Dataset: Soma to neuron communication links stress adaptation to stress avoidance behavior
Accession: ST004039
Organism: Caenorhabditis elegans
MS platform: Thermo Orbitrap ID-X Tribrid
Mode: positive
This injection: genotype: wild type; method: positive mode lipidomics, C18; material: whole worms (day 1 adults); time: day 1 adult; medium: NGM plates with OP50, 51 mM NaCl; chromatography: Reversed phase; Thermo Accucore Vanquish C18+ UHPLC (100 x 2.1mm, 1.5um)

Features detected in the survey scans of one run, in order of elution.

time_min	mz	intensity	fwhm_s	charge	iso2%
11.06	820.6646	3.2e5	8	-	-
11.06	820.5045	3.0e5	9	-	-
11.06	937.6971	2.4e5	14	1	-
11.06	820.4904	2.1e5	11	-	-
11.09	907.6895	3.6e5	14	1	28
11.09	536.1656	2.8e5	8	-	-
11.09	921.7041	2.4e5	12	1	-
11.12	821.6280	7.3e5	8	-	-
11.12	1241.3655	2.2e5	9	2	-
11.12	858.5380	2.1e5	14	1	-
11.14	878.6378	1.8e6	18	1	-
11.19	664.4915	7.6e5	8	1	-
11.22	818.5669	1.9e6	9	1	-
11.22	854.6379	1.3e6	9	1	17
11.22	796.5363	3.8e5	11	1	-
11.22	796.5460	3.0e5	9	1	-
11.22	793.5716	2.3e5	12	-	-
11.22	797.5391	1.8e5	8	-	-
11.22	796.5230	1.8e5	8	-	-
11.24	780.5515	1.3e6	9	1	-
11.24	744.5544	7.9e5	8	1	-
11.24	816.6227	7.1e5	9	1	20
11.27	748.5285	5.8e5	11	1	-
11.27	1486.0849	4.3e5	11	1	59
11.27	1478.1159	3.5e5	6	1	34
11.27	1448.0690	3.1e5	9	1	50
11.29	717.5908	1.6e6	9	1	13
11.29	819.5880	2.4e5	9	-	-
11.29	455.4460	2.0e5	8	-	-
11.32	1442.0218	3.1e5	9	1	42
11.32	1480.0387	2.2e5	6	1	-
11.34	778.5382	1.7e6	17	1	-
11.34	784.5479	1.4e6	9	1	-
11.34	1498.0841	4.7e5	11	1	-
11.34	784.6592	2.4e5	8	-	-
11.37	1474.0844	1.9e6	11	1	40
11.37	680.5247	1.3e6	14	1	16
11.37	885.7071	2.7e5	9	1	-
11.37	822.5405	1.8e5	15	1	-
11.39	784.6228	1.0e6	14	1	-
11.39	784.5371	8.9e5	14	1	-
11.39	1436.0692	6.0e5	11	1	34
11.39	784.6458	5.0e5	11	-	-
11.42	1492.1318	1.5e6	9	1	48
11.42	768.5517	1.2e6	15	1	-
11.42	746.5249	3.6e5	12	1	-
11.42	796.0789	3.3e5	11	-	-
11.42	871.6894	2.8e5	14	-	-
11.42	776.5690	2.5e5	11	2	-
11.45	842.6379	1.7e6	17	1	19
11.45	795.5734	8.4e5	11	-	-
11.45	749.6152	2.4e5	8	-	-
11.45	455.4098	2.0e5	8	-	-
11.45	712.4878	1.8e5	9	-	-
11.47	804.6225	6.0e5	12	1	-
11.50	864.6228	4.4e5	8	1	-
11.50	828.5508	3.2e5	8	1	-
11.52	1448.0693	2.8e5	8	1	49
11.52	1462.0851	2.5e5	8	1	41
11.57	1486.0848	1.0e6	8	1	50
11.57	758.5237	5.9e5	12	1	-
11.57	758.6054	5.9e5	11	1	-
11.57	770.0613	3.4e5	6	-	-
11.57	758.6272	3.1e5	9	1	-
11.60	816.6225	1.7e6	12	1	14
11.60	845.6743	2.8e5	9	1	-
11.60	796.5244	1.9e5	11	1	-
11.62	614.5718	3.5e5	8	1	-
11.62	678.5066	2.8e5	8	1	-
11.65	778.5734	3.3e5	9	1	-
11.65	772.5476	2.6e5	6	-	-
11.67	794.5670	1.6e6	9	1	-
11.67	830.6379	1.1e6	9	1	16
11.67	751.6196	3.6e5	8	1	-
11.67	844.5824	2.3e5	18	1	-
11.70	782.5699	9.7e5	11	1	-
11.70	750.5434	2.9e5	9	1	-
11.70	404.2643	2.0e5	23	-	-
11.70	747.6005	1.8e5	8	1	-
11.70	364.2331	1.8e5	23	-	-
11.72	744.5542	1.2e6	9	1	-
11.72	818.5668	1.2e6	9	1	-
11.72	628.5512	1.1e6	8	1	-
11.72	644.6191	1.0e6	8	1	10
11.72	720.5539	8.1e5	9	1	-
11.72	604.4939	3.4e5	8	-	-
11.75	690.5069	9.6e5	9	1	-
11.75	451.4875	9.0e5	6	1	-
11.75	854.6379	8.2e5	11	1	16
11.75	621.5430	6.2e5	8	1	-
11.75	856.5822	5.0e5	11	1	-
11.75	792.5522	4.7e5	9	1	-
11.75	642.6032	4.1e5	9	1	-
11.75	1431.0984	2.9e5	6	1	-
11.75	547.3997	1.9e5	8	-	-
11.77	635.5221	1.4e6	11	1	-
11.77	1409.1177	1.1e6	6	1	50
11.77	671.5934	1.0e6	8	1	11
11.77	892.6537	3.9e5	9	1	-
11.77	1385.1173	2.4e5	9	1	42
11.77	796.5458	2.3e5	6	-	-
11.77	828.6222	2.3e5	9	1	-
11.80	441.4666	2.0e6	9	1	6
11.80	656.5825	1.5e6	9	1	-
11.80	1243.0996	1.4e6	6	1	29
11.80	700.6451	1.2e6	9	1	15
11.80	405.4455	1.0e6	9	1	-
11.80	1388.1281	6.1e5	8	1	34
11.80	1447.1333	5.1e5	8	1	39
11.80	714.6605	4.9e5	9	1	-
11.80	1397.1182	4.0e5	9	1	41
11.80	1226.0727	3.4e5	6	1	-
11.80	423.4562	3.2e5	9	1	-
11.80	1443.1025	2.6e5	9	1	74
11.80	1359.1032	2.2e5	8	1	-
11.80	1470.1277	1.9e5	17	1	-
11.80	686.6291	1.8e5	9	1	-
11.83	1421.1173	1.0e6	9	1	69
11.83	732.5541	8.3e5	11	1	-
11.83	840.7179	2.6e5	9	-	-
11.85	811.6661	1.3e6	14	1	14
11.85	1499.1753	4.4e5	11	-	-
11.85	754.5717	2.7e5	9	-	-
11.88	830.5669	1.0e6	11	1	-
11.88	866.6380	8.1e5	12	1	-
11.88	751.6014	2.6e5	11	-	-
11.88	385.3465	1.9e5	236	-	-
11.90	680.5248	1.2e6	8	1	11
11.93	819.5872	2.0e5	9	-	-
11.93	1469.1256	1.9e5	18	-	-
11.95	630.5097	2.8e5	11	1	-
11.95	582.4728	1.8e5	8	-	-
12.00	832.5823	2.1e6	11	1	-
12.00	868.6535	1.5e6	15	1	17
12.00	810.6508	4.6e5	12	1	-
12.00	810.5500	4.6e5	12	1	-
12.00	738.5045	1.9e5	11	1	-
12.03	1432.0381	3.3e5	8	1	39
12.03	745.5565	3.2e5	8	-	-
12.05	1488.1002	7.5e5	9	1	44
12.05	822.6518	2.9e5	11	-	-
12.08	844.5822	1.2e6	14	1	17
12.08	880.6534	1.0e6	15	1	18
12.08	1458.0534	5.4e5	8	1	48
12.08	1420.0380	2.9e5	8	1	41
12.10	1484.0691	9.2e5	8	1	43
12.13	1446.0530	5.1e5	9	1	45
12.13	764.5199	3.7e5	12	1	-
12.13	806.6057	1.9e5	9	1	-
12.15	780.5901	1.1e6	9	1	13
12.15	1476.1005	7.9e5	9	1	-
12.15	524.5039	2.3e5	9	1	-
12.18	731.6064	4.5e5	8	1	-
12.18	792.6225	3.8e5	9	1	-
12.18	757.5557	2.1e5	11	-	-
12.21	766.5384	6.5e5	9	1	-
12.21	448.2906	2.3e5	11	-	-
12.21	854.6384	2.1e5	8	1	-
12.21	332.2069	2.0e5	14	-	-
12.23	782.5693	8.0e5	9	-	-
12.23	820.5852	4.2e5	11	-	-
12.23	436.3423	4.0e5	11	1	-
12.23	346.2225	3.6e5	17	-	-
12.23	406.2436	3.0e5	14	1	-
12.23	596.5403	2.9e5	6	-	-
12.23	551.4824	2.8e5	9	1	-
12.23	390.2487	2.6e5	12	-	-
12.23	350.2174	2.5e5	12	-	-
12.23	364.2331	2.5e5	12	-	-
12.23	334.2225	2.2e5	14	-	-
12.23	408.2593	2.2e5	9	-	-
12.23	842.6375	2.0e5	8	1	-
12.23	388.2696	1.9e5	15	-	-
12.23	568.5088	1.8e5	9	-	-
12.26	768.5517	9.3e5	9	1	-
12.26	804.6230	6.3e5	8	1	13
12.26	806.5690	5.8e5	11	1	-
12.26	770.5695	3.7e5	20	1	-
12.26	360.2382	2.0e5	15	-	-
12.28	1492.1276	2.4e5	9	1	43
12.31	834.6008	2.4e6	9	1	-
12.31	780.5540	2.5e5	14	1	-
12.33	1476.1006	1.1e6	9	1	44
12.33	1432.0375	1.9e5	8	1	33
12.36	1488.1001	2.3e6	9	1	46
12.38	773.5415	8.3e5	11	-	-
12.38	773.6251	7.7e5	9	-	-
12.38	783.5753	6.2e5	20	2	-
12.38	859.6889	4.1e5	15	1	17
12.38	1169.3649	3.0e5	12	2	-
12.38	873.7066	2.6e5	14	1	-
12.41	730.5382	1.9e6	9	1	15
12.41	772.5479	1.5e6	14	1	-
12.41	772.6445	5.7e5	12	1	-
12.41	656.5829	2.9e5	9	1	-
12.41	465.4665	2.6e5	9	1	-
12.43	613.5403	3.4e5	11	1	-
12.43	772.5117	3.1e5	15	1	-
12.43	405.4454	3.0e5	11	-	-
12.43	772.6707	2.9e5	11	-	-
12.43	889.7007	2.1e5	20	-	-
12.43	1407.1004	1.9e5	9	1	-
12.46	658.5988	7.6e5	8	1	-
12.46	772.6222	5.0e5	11	-	-
12.46	635.5223	3.1e5	9	1	-
12.46	668.6182	2.7e5	11	1	-
12.48	736.5280	2.1e6	8	1	11
12.48	796.5868	1.6e6	9	1	-
12.48	678.5075	3.0e5	9	1	-
12.48	762.5432	2.9e5	8	1	-
12.48	810.5420	2.1e5	17	1	-
12.51	656.5251	2.0e6	11	1	14
12.51	682.5402	3.7e5	8	1	-
12.51	768.5894	2.2e5	12	1	-
12.53	792.5536	1.4e6	9	1	-
12.53	808.5849	9.8e5	11	1	-
12.53	644.5462	4.5e5	8	1	-
12.53	396.4200	1.8e5	8	-	-
12.56	842.6370	2.1e5	12	1	-
12.61	788.5199	6.2e5	11	1	-
12.61	1000.5637	2.8e5	12	1	36
12.61	853.6435	2.1e5	9	-	-
12.61	864.6582	2.0e5	9	1	-
12.64	618.5094	1.4e6	11	1	8
12.64	759.6347	1.1e6	9	1	12
12.64	731.6064	7.1e5	9	1	8
12.64	497.5294	6.2e5	9	1	-
12.64	461.5082	4.7e5	8	1	-
12.64	711.5669	3.9e5	9	1	-
12.64	776.6607	3.4e5	9	1	-
12.64	629.5716	2.9e5	9	-	-
12.64	804.6923	2.2e5	8	1	-
12.64	781.6164	1.9e5	8	1	-
12.69	782.5661	5.7e5	18	-	-
12.71	880.6536	1.9e6	9	1	15
12.71	844.5823	1.6e6	8	1	13
12.71	818.6383	4.1e5	18	-	-
12.74	350.2174	2.6e5	32	-	-
12.76	704.5226	2.2e6	11	1	10
12.79	763.6322	4.1e5	11	1	-
12.79	404.2644	2.8e5	32	-	-
12.79	790.5357	2.2e5	11	1	-
12.81	894.6689	2.6e5	11	1	-
12.81	858.5977	2.4e5	9	1	-
12.84	848.6161	6.4e5	9	1	16
12.84	392.2645	1.9e5	26	-	-
12.84	306.1912	1.9e5	38	-	-
12.86	816.6221	7.0e5	11	1	-
12.86	803.6272	2.2e5	11	1	-
12.89	868.6536	6.1e5	11	1	15
12.89	832.5824	5.9e5	11	1	-
12.89	724.5274	2.7e5	11	1	-
12.89	644.5251	2.5e5	14	1	-
12.91	646.5983	1.7e6	8	1	10
12.91	497.5294	1.5e6	8	1	7
12.91	629.5717	7.3e5	9	1	-
12.91	1460.0693	7.1e5	8	1	46
12.91	461.5082	6.8e5	8	1	-
12.91	752.5201	4.7e5	11	1	-
12.91	1422.0535	4.0e5	8	1	40
12.91	346.2225	4.0e5	37	1	-
12.91	448.2905	2.5e5	29	-	-
12.91	302.1963	2.2e5	38	-	-
12.91	344.2069	1.8e5	27	-	-
12.91	388.2695	1.8e5	37	-	-
12.91	1359.1027	1.8e5	6	1	-
12.94	651.5537	6.8e5	8	1	-
12.94	436.3422	5.7e5	26	1	-
12.94	770.6055	5.3e5	11	1	-
12.94	674.6298	4.3e5	8	1	-
12.94	364.2331	3.5e5	30	-	-
12.94	420.2593	3.2e5	34	1	-
12.94	413.2662	2.5e5	24	1	-
12.94	436.2542	2.5e5	34	1	-
12.94	632.5252	2.2e5	9	-	-
12.94	408.2593	2.2e5	32	-	-
12.94	348.2018	2.1e5	43	-	-
12.94	267.1592	2.0e5	40	-	-
12.94	320.2069	2.0e5	41	-	-
12.94	464.2855	1.9e5	35	-	-
12.94	1034.7977	1.9e5	9	1	-
12.97	782.6051	5.2e5	9	1	-
12.97	406.2436	3.4e5	38	1	-
12.97	774.6819	2.8e5	9	1	-
12.97	390.2487	2.6e5	38	-	-
12.97	814.5726	2.1e5	8	1	35
12.97	850.6441	1.9e5	9	1	-
12.99	754.5383	1.7e6	9	1	12
12.99	738.5434	7.0e5	9	1	14
12.99	762.5445	3.9e5	8	1	28
12.99	334.2225	2.5e5	26	-	-
12.99	374.2538	1.8e5	37	-	-
13.02	885.7051	1.8e5	11	1	-
13.04	734.5695	2.1e6	9	1	12
13.04	798.6492	5.0e5	9	-	-
13.04	798.6394	4.4e5	6	-	-
13.04	810.0918	1.9e5	6	-	-
13.07	782.5668	1.2e6	12	1	-
13.07	818.6379	7.3e5	9	1	16
13.07	538.5197	2.5e5	8	-	-
13.07	803.5930	1.8e5	11	2	-
13.09	1464.0996	6.8e5	8	1	36
13.09	798.5613	3.8e5	9	-	-
13.09	760.6305	3.2e5	9	1	-
13.09	760.5485	2.7e5	11	-	-
13.12	1490.1159	1.7e6	8	1	45
13.12	682.5405	1.0e6	12	1	12
13.12	1434.0531	3.0e5	9	1	47
13.14	1460.0684	4.7e5	9	1	53
13.14	786.5384	2.9e5	17	1	-
13.17	887.7195	2.2e5	18	1	-
13.19	794.5899	2.0e6	11	1	13
13.19	787.5559	7.1e5	15	-	-
13.19	777.5646	3.6e5	9	1	-
13.19	873.7060	3.3e5	20	1	-
13.19	605.5501	3.2e5	12	1	-
13.19	786.5250	2.6e5	15	1	-
13.19	1190.3886	2.5e5	8	2	-
13.22	786.6385	6.3e5	20	-	-
13.22	787.6417	5.7e5	11	-	-
13.22	797.5902	4.1e5	14	2	-
13.22	786.6748	2.9e5	11	1	-
13.22	449.4717	2.7e5	8	1	-
13.25	718.5380	1.4e6	9	1	-
13.25	903.7143	2.6e5	17	-	-
13.25	824.5591	2.2e5	11	1	-
13.27	768.5530	3.3e5	17	-	-
13.27	644.5248	2.7e5	9	1	-
13.35	1472.0689	2.9e5	9	1	45
13.37	692.5226	1.5e6	9	1	10
13.37	752.5204	3.4e5	12	1	-
13.37	820.6218	2.7e5	9	1	-
13.37	1478.1160	2.0e5	9	1	58
13.40	726.5434	9.2e5	9	1	12
13.42	793.6428	1.5e6	11	1	12
13.45	420.2592	3.3e5	46	-	-
13.45	464.2854	2.3e5	30	-	-
13.47	836.6161	2.2e6	12	1	17
13.47	748.5853	1.3e6	9	1	12
13.47	764.5590	1.3e6	9	1	12
13.47	816.5878	6.2e5	9	1	13
13.47	413.2663	4.0e5	24	1	-
13.47	852.6588	3.7e5	9	1	-
13.47	787.6298	3.3e5	8	1	-
13.47	302.1963	2.4e5	35	-	-
13.47	306.1912	2.1e5	36	-	-
13.47	858.5979	1.8e5	9	1	-
13.50	318.1911	5.5e5	58	-	-
13.50	610.1842	3.9e5	9	1	37
13.50	788.5811	2.8e5	9	1	23
13.50	802.5356	2.3e5	8	1	-
13.50	434.2749	1.9e5	47	-	-
13.50	1034.7978	1.8e5	9	1	-
13.50	304.1755	1.8e5	58	-	-
13.52	632.5251	3.9e5	11	1	-
13.52	832.5824	3.7e5	11	1	-
13.52	376.2331	3.7e5	40	-	-
13.52	390.2487	3.3e5	37	1	-
13.52	350.2174	3.3e5	27	-	-
13.52	806.5673	3.1e5	11	1	-
13.52	408.2593	3.0e5	17	-	-
13.52	448.2906	2.6e5	30	1	-
13.52	332.2069	2.5e5	37	-	-
13.52	360.2382	2.0e5	50	-	-
13.52	352.2331	1.8e5	17	-	-
13.52	288.1806	1.8e5	88	-	-
13.52	446.2749	1.8e5	29	-	-
13.52	360.2018	1.7e5	58	-	-
13.55	784.5852	2.1e6	9	1	-
13.55	436.3422	7.7e5	24	1	-
13.55	346.2225	4.0e5	33	-	-
13.55	406.2436	4.0e5	27	-	-
13.55	364.2331	3.5e5	27	-	-
13.55	868.6536	3.1e5	9	1	-
13.55	404.2644	3.0e5	35	1	-
13.55	334.2225	2.5e5	30	-	-
13.55	320.2068	2.3e5	55	-	-
13.55	842.6378	2.3e5	9	1	-
13.55	388.2695	2.2e5	27	-	-
13.55	432.2956	2.1e5	32	-	-
13.55	348.2381	2.1e5	17	-	-
13.55	392.2645	2.0e5	27	-	-
13.55	700.5277	2.0e5	11	1	-
13.55	348.2017	1.9e5	56	-	-
13.55	300.1806	1.9e5	35	-	-
13.55	418.2800	1.9e5	21	-	-
13.57	738.5434	7.1e5	9	1	13
13.57	404.2280	1.8e5	38	-	-
13.60	746.5698	1.2e6	12	1	-
13.60	906.6698	2.6e5	9	1	-
13.60	870.5984	2.5e5	11	1	-
13.60	778.5359	2.3e5	9	1	-
13.63	794.5687	9.0e5	12	1	-
13.63	818.6383	3.4e5	11	1	-
13.63	817.6432	2.6e5	11	-	-
13.63	570.5460	2.2e5	8	1	-
13.65	658.5406	9.6e5	9	1	-
13.65	830.6378	6.7e5	9	1	-
13.65	790.5357	3.3e5	11	1	-
13.65	821.6034	3.0e5	9	-	-
